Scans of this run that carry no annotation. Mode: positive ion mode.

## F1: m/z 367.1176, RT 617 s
58.9520 : 8%
123.0230 : 7%
202.0750 : 4%
203.0240 : 100%
225.9711 : 7%
243.9570 : 15%
293.2110 : 6%
349.2250 : 6%

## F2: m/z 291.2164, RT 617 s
54.9040 : 7%
56.9201 : 21%
58.9240 : 9%
68.9890 : 7%
81.1141 : 12%
83.1190 : 6%
85.0630 : 7%
95.0870 : 12%
99.0590 : 9%
104.9871 : 27%
109.0560 : 10%
121.0080 : 100%
123.1500 : 17%
135.1000 : 7%
147.1581 : 7%
159.0211 : 7%
175.0460 : 8%
185.1821 : 7%
189.0201 : 8%
197.1430 : 50%
213.1530 : 10%
216.1650 : 11%
217.1430 : 7%
230.9731 : 10%
235.0401 : 6%
245.2071 : 12%
255.1680 : 8%
273.2420 : 22%

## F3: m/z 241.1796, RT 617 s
54.9410 : 61%
57.0020 : 100%
68.9580 : 82%
70.9880 : 32%
81.0201 : 44%
83.1190 : 70%
84.9970 : 29%
93.1100 : 39%
95.1161 : 59%
97.0550 : 88%
98.9901 : 25%
100.1221 : 42%
105.0080 : 64%
111.0850 : 56%
113.9770 : 41%
121.0591 : 60%
135.1711 : 45%
141.1140 : 33%
147.0270 : 27%
157.0180 : 43%
158.8981 : 30%
163.0040 : 33%
185.0690 : 40%
195.1411 : 41%
196.9471 : 34%
199.0670 : 38%
213.0710 : 54%
223.1391 : 69%

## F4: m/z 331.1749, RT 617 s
56.9781 : 5%
81.1120 : 13%
83.0201 : 5%
85.0820 : 6%
95.0570 : 6%
97.0961 : 6%
99.0451 : 100%
108.0261 : 6%
108.9760 : 5%
115.1190 : 5%
117.1280 : 6%
121.1020 : 5%
123.0001 : 12%
130.9701 : 5%
137.0461 : 5%
147.0991 : 5%
149.0180 : 5%
160.9490 : 5%
165.0370 : 12%
174.8200 : 6%
193.2221 : 5%
200.9901 : 8%
225.1631 : 6%
228.9790 : 27%
238.9810 : 5%
271.0990 : 25%
285.2501 : 7%
313.2191 : 7%

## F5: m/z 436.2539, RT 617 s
66.9051 : 42%
68.9520 : 25%
70.9651 : 25%
82.9630 : 41%
98.9900 : 100%
101.0621 : 39%
101.9661 : 60%
111.1460 : 35%
113.0480 : 62%
117.0620 : 36%
123.1320 : 64%
124.9840 : 25%
136.9640 : 27%
141.0590 : 35%
202.1590 : 92%
208.9710 : 32%
211.0681 : 45%
284.8210 : 39%
294.8670 : 26%
295.1760 : 46%
317.7020 : 27%
334.7420 : 30%
336.1130 : 32%
376.3090 : 26%
378.0410 : 26%
400.1810 : 32%
401.2671 : 41%
418.1371 : 68%

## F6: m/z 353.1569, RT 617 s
56.9581 : 9%
70.9300 : 8%
94.9380 : 8%
99.0360 : 31%
100.0420 : 15%
102.0960 : 10%
111.0250 : 11%
123.0561 : 36%
143.0491 : 10%
161.1051 : 10%
163.0851 : 10%
164.9570 : 49%
181.0480 : 16%
189.0390 : 100%
193.1040 : 10%
209.0131 : 9%
213.1370 : 11%
221.1160 : 17%
223.0220 : 13%
235.1691 : 11%
255.0650 : 11%
267.0441 : 9%
279.0620 : 11%
293.0830 : 19%
307.0870 : 19%
317.1490 : 8%
335.0590 : 21%
335.3940 : 8%

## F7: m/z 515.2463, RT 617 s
81.1010 : 22%
87.9321 : 19%
100.0170 : 15%
102.0451 : 37%
121.0770 : 21%
123.0360 : 100%
133.0080 : 25%
137.0641 : 28%
165.0220 : 15%
179.0460 : 21%
181.1020 : 30%
195.0481 : 24%
211.0551 : 30%
216.0220 : 15%
235.0981 : 15%
237.0880 : 29%
255.1070 : 33%
292.7881 : 17%
309.2210 : 30%
381.2490 : 15%
385.2021 : 16%
414.7490 : 19%
437.2461 : 15%
441.2281 : 32%
451.2670 : 15%
469.2041 : 15%
487.2760 : 19%
497.3660 : 45%

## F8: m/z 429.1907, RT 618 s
69.0291 : 9%
72.9140 : 5%
80.9910 : 10%
84.1070 : 4%
85.0341 : 4%
90.9290 : 5%
119.1411 : 59%
123.0801 : 25%
133.0611 : 90%
134.0661 : 53%
134.9280 : 5%
149.0370 : 5%
158.9720 : 5%
176.1010 : 5%
216.1040 : 100%
242.0770 : 5%
280.0691 : 4%
358.9430 : 5%
359.9160 : 11%

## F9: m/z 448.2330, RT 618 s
69.0120 : 9%
81.0600 : 5%
85.0450 : 8%
91.0680 : 5%
98.9700 : 9%
107.1220 : 6%
111.0220 : 4%
117.0570 : 13%
119.1241 : 100%
120.1230 : 13%
123.1540 : 5%
129.0170 : 10%
133.0410 : 63%
134.0630 : 33%
135.0630 : 55%
146.9731 : 8%
148.9200 : 16%
149.9630 : 9%
151.0681 : 23%
267.1150 : 8%
362.1110 : 7%
431.0590 : 5%

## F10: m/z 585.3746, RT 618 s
84.0311 : 19%
102.0970 : 100%
123.0680 : 50%
166.1420 : 19%
184.0390 : 89%
202.1220 : 99%
216.0541 : 64%
281.1251 : 11%
284.2380 : 90%
285.0830 : 12%
299.2001 : 11%
302.2570 : 31%
323.8990 : 10%
343.8260 : 10%
370.9480 : 32%
371.3240 : 26%
385.0981 : 22%
385.4120 : 41%
401.9580 : 17%
402.3311 : 14%
409.4020 : 9%
415.7880 : 10%
467.3700 : 12%
471.8481 : 10%
477.8080 : 10%
485.3210 : 53%
497.1620 : 12%
541.0660 : 11%

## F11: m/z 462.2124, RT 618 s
72.9950 : 14%
90.9741 : 11%
119.0800 : 7%
133.1051 : 12%
147.0240 : 7%
149.0571 : 14%
167.0430 : 11%
223.0131 : 4%
225.0320 : 7%
340.9821 : 21%
342.8401 : 4%
358.9901 : 100%
429.1270 : 36%
445.0740 : 6%

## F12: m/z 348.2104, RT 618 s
83.9680 : 6%
99.0520 : 16%
113.1100 : 11%
184.1611 : 100%
191.1240 : 5%

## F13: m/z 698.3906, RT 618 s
73.0070 : 5%
84.0810 : 5%
91.0080 : 10%
101.9820 : 26%
119.0920 : 11%
123.1041 : 12%
124.0911 : 5%
128.1310 : 5%
149.0121 : 31%
167.0330 : 31%
184.1431 : 9%
221.1111 : 69%
225.0040 : 75%
226.9610 : 12%
239.1261 : 100%
280.9271 : 8%
284.2681 : 5%
295.1670 : 72%
299.0610 : 69%
312.9641 : 15%
354.9081 : 6%
364.1760 : 5%
369.1530 : 38%
464.2990 : 5%
498.1960 : 15%
564.1790 : 5%
598.2690 : 14%

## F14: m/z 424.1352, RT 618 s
56.9710 : 6%
69.0831 : 5%
95.0380 : 6%
97.0430 : 5%
99.0171 : 100%
101.0780 : 5%
102.0110 : 15%
123.0610 : 16%
165.0310 : 7%
169.8991 : 6%
179.1330 : 6%
184.1321 : 6%
185.0041 : 5%
197.9220 : 5%
201.9580 : 5%
202.7980 : 5%
204.2621 : 6%
239.1290 : 6%
242.8550 : 5%
326.1780 : 5%
350.1541 : 8%
352.1600 : 6%
352.8000 : 8%
371.2570 : 6%
388.3100 : 13%
403.8090 : 7%
406.0090 : 5%
407.3220 : 10%

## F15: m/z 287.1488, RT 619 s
54.9660 : 33%
56.9410 : 31%
69.0161 : 88%
80.9590 : 22%
95.0800 : 32%
97.0630 : 31%
99.0390 : 97%
109.0660 : 40%
111.1320 : 66%
113.1270 : 40%
121.0870 : 36%
123.1320 : 36%
124.9340 : 20%
135.0130 : 31%
143.0710 : 24%
160.9470 : 25%
162.9831 : 20%
171.0570 : 39%
175.1201 : 22%
201.0700 : 59%
202.0540 : 37%
213.1611 : 34%
224.8940 : 25%
227.1570 : 39%
229.1111 : 39%
241.1631 : 26%
245.2161 : 23%
269.1750 : 100%

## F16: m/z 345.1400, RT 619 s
57.0060 : 16%
81.1050 : 11%
82.9530 : 10%
83.9761 : 20%
94.9951 : 9%
97.0800 : 8%
102.0560 : 43%
120.9770 : 11%
123.0810 : 53%
137.0051 : 11%
155.0531 : 10%
165.1280 : 14%
165.9350 : 13%
181.0990 : 18%
184.0750 : 24%
197.0461 : 15%
201.1020 : 100%
202.1021 : 16%
203.1220 : 13%
222.0550 : 33%
227.1480 : 15%
244.9190 : 11%
254.9460 : 11%
285.1430 : 20%
289.0830 : 9%
299.0980 : 11%
317.0751 : 12%
327.2310 : 25%

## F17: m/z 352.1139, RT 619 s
56.9981 : 9%
81.0420 : 17%
84.0980 : 16%
85.0860 : 9%
99.0090 : 100%
101.0290 : 10%
102.1111 : 32%
103.1280 : 10%
124.0830 : 11%
143.0481 : 8%
144.9610 : 8%
172.9840 : 6%
184.0040 : 11%
185.0680 : 7%
190.1230 : 5%
193.1630 : 14%
194.1430 : 6%
202.0930 : 31%
203.1490 : 13%
212.0780 : 48%
278.1910 : 8%
284.8050 : 6%
285.1980 : 16%
285.9980 : 6%
296.2060 : 7%
324.2060 : 5%
334.0310 : 11%
335.1671 : 6%

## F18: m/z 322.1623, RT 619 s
54.9931 : 17%
57.9040 : 26%
58.9220 : 16%
84.0720 : 26%
85.0111 : 32%
98.9870 : 19%
100.0270 : 25%
102.1010 : 40%
111.0420 : 21%
115.1131 : 22%
121.0090 : 18%
121.9331 : 16%
123.1020 : 100%
144.9970 : 28%
154.9421 : 16%
159.0020 : 34%
189.9870 : 22%
193.1461 : 41%
201.9950 : 49%
205.8970 : 20%
222.2370 : 18%
227.1251 : 20%
248.0800 : 17%
259.9930 : 25%
269.1761 : 16%
276.1260 : 34%
304.1260 : 75%
305.2570 : 18%

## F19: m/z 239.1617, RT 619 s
55.0170 : 15%
57.0201 : 55%
69.0240 : 16%
72.9861 : 28%
81.0930 : 20%
83.0981 : 25%
89.0851 : 40%
90.9990 : 63%
94.9790 : 24%
104.9960 : 58%
109.1310 : 26%
111.0590 : 14%
119.1090 : 19%
133.0920 : 26%
137.1010 : 28%
151.0080 : 18%
161.0980 : 18%
162.9980 : 17%
165.0100 : 30%
167.0620 : 11%
179.1130 : 38%
181.0581 : 12%
183.1140 : 17%
193.1070 : 35%
197.1170 : 17%
203.0331 : 16%
211.0680 : 17%
221.0840 : 100%

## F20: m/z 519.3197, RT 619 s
62.0020 : 6%
100.0430 : 14%
102.0540 : 100%
123.0340 : 31%
136.0380 : 21%
148.9290 : 13%
166.9891 : 10%
184.1110 : 18%
225.0380 : 8%
239.1080 : 8%
281.0580 : 18%
299.0691 : 28%
302.1340 : 8%
333.1660 : 9%
345.1341 : 10%
356.0951 : 8%
359.0201 : 10%
376.2661 : 18%
387.0960 : 6%
409.1030 : 7%
419.0970 : 7%
419.4320 : 11%
428.1481 : 7%
453.1721 : 8%
456.2460 : 14%
483.2770 : 40%
483.6641 : 19%
501.3311 : 8%

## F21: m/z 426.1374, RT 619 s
58.8921 : 17%
68.9570 : 9%
84.0690 : 14%
100.0350 : 9%
101.0561 : 48%
123.1201 : 33%
141.0741 : 8%
145.0730 : 10%
168.0741 : 9%
184.0390 : 17%
202.0571 : 45%
211.0860 : 11%
228.9230 : 100%
245.1061 : 10%
271.0080 : 76%
283.9710 : 9%
285.0150 : 27%
288.9810 : 10%
302.0980 : 18%
303.0430 : 9%
324.2090 : 17%
325.7070 : 25%
326.2520 : 17%
348.9160 : 18%
355.2821 : 15%
366.0590 : 8%
384.8340 : 10%
408.3450 : 14%

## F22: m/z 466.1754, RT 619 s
83.9930 : 4%
123.0930 : 8%
181.0561 : 9%
184.0621 : 5%
336.8010 : 6%
337.1780 : 4%
337.9800 : 11%
355.0601 : 7%
393.0950 : 28%
394.1040 : 100%
411.0800 : 35%
414.3530 : 10%
420.8740 : 4%
450.0420 : 15%

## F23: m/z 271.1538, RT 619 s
54.9701 : 26%
56.9460 : 98%
69.0970 : 34%
81.0641 : 44%
83.0740 : 29%
88.0410 : 27%
94.9820 : 40%
109.0711 : 40%
113.0480 : 30%
121.0630 : 54%
123.1111 : 43%
125.1080 : 29%
135.0230 : 30%
139.0201 : 24%
140.9930 : 37%
142.0460 : 56%
145.0410 : 44%
153.0871 : 34%
159.0721 : 33%
161.1210 : 25%
169.0550 : 71%
196.9960 : 90%
211.1091 : 35%
213.1870 : 53%
214.9810 : 24%
225.1440 : 29%
228.9901 : 48%
253.1690 : 100%

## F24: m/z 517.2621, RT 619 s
91.0871 : 15%
102.0440 : 29%
123.0390 : 100%
137.0130 : 22%
184.1930 : 16%
194.9960 : 18%
196.9961 : 15%
202.0520 : 30%
220.9780 : 34%
225.0790 : 31%
226.9720 : 13%
237.1590 : 19%
239.1110 : 70%
255.0340 : 36%
269.0020 : 22%
285.0830 : 18%
295.0800 : 21%
302.0960 : 24%
311.1670 : 16%
318.2921 : 27%
328.1051 : 23%
328.9790 : 14%
344.9631 : 19%
355.1950 : 13%
467.4781 : 16%
476.1861 : 16%
498.9540 : 12%
499.3070 : 15%

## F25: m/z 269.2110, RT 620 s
54.9891 : 20%
57.0280 : 8%
69.0250 : 6%
70.9681 : 5%
80.9970 : 8%
83.0480 : 6%
85.0450 : 5%
95.1271 : 5%
97.0850 : 6%
99.0591 : 100%
109.0570 : 5%
121.0630 : 6%
123.1030 : 6%
135.0870 : 4%
165.1040 : 6%
209.1290 : 6%
251.1930 : 5%

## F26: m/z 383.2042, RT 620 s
66.9100 : 28%
81.1080 : 17%
109.0780 : 56%
120.9650 : 41%
123.0680 : 100%
126.1410 : 15%
134.9521 : 40%
137.0350 : 30%
155.1051 : 29%
165.0481 : 18%
179.0981 : 18%
189.0401 : 19%
193.0521 : 26%
196.9141 : 17%
201.9910 : 24%
203.1120 : 76%
207.0341 : 17%
208.8700 : 25%
212.9200 : 33%
216.0611 : 34%
218.9851 : 26%
242.2321 : 18%
259.9290 : 18%
269.1030 : 20%
323.2461 : 44%
327.0691 : 38%
351.1871 : 18%
365.3000 : 30%

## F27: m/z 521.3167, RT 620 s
80.9810 : 15%
102.0750 : 100%
118.9880 : 17%
123.1661 : 74%
132.9920 : 21%
144.8120 : 12%
149.0480 : 16%
197.0521 : 15%
216.0811 : 23%
223.0101 : 15%
225.0310 : 11%
284.0120 : 13%
284.8860 : 18%
290.9630 : 15%
299.3331 : 14%
301.0551 : 12%
313.2350 : 17%
347.0930 : 15%
414.2371 : 21%
421.1340 : 27%
450.2550 : 11%
453.3160 : 31%
456.3191 : 28%
476.4051 : 12%
483.3461 : 31%
485.2940 : 71%
486.2281 : 13%
503.4950 : 34%

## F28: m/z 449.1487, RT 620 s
119.0420 : 7%
135.1190 : 4%
337.0360 : 68%
393.1681 : 100%

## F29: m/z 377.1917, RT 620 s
54.9600 : 29%
56.0260 : 95%
56.9810 : 18%
68.9891 : 15%
80.9680 : 21%
82.9640 : 36%
84.0350 : 85%
85.0731 : 27%
86.0760 : 33%
95.1051 : 11%
107.1300 : 22%
112.0490 : 24%
115.0471 : 44%
121.0270 : 17%
122.0630 : 35%
123.1110 : 99%
125.0840 : 50%
139.0890 : 17%
140.0520 : 17%
159.0980 : 19%
164.0500 : 13%
170.1160 : 19%
184.1530 : 56%
191.0630 : 11%
206.2621 : 14%
234.2101 : 100%
335.1501 : 77%
359.1540 : 21%

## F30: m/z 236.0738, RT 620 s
55.9740 : 13%
56.9761 : 75%
58.0320 : 29%
59.0080 : 15%
77.0230 : 11%
87.0461 : 8%
95.0800 : 44%
100.9970 : 11%
104.1061 : 23%
104.9661 : 11%
107.0540 : 10%
123.0900 : 9%
133.0411 : 17%
134.0470 : 8%
135.1200 : 10%
135.9631 : 8%
140.9660 : 56%
141.9091 : 8%
162.0970 : 10%
176.0300 : 8%
178.0860 : 7%
179.0260 : 36%
180.0690 : 65%
190.1250 : 19%
201.2030 : 7%
208.0200 : 8%
218.1821 : 18%
219.0790 : 100%

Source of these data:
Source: Homo sapiens
Instrument: Orbitrap Eclipse
Material: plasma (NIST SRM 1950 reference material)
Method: MS/MS in quadrupole linear ion trap
Title: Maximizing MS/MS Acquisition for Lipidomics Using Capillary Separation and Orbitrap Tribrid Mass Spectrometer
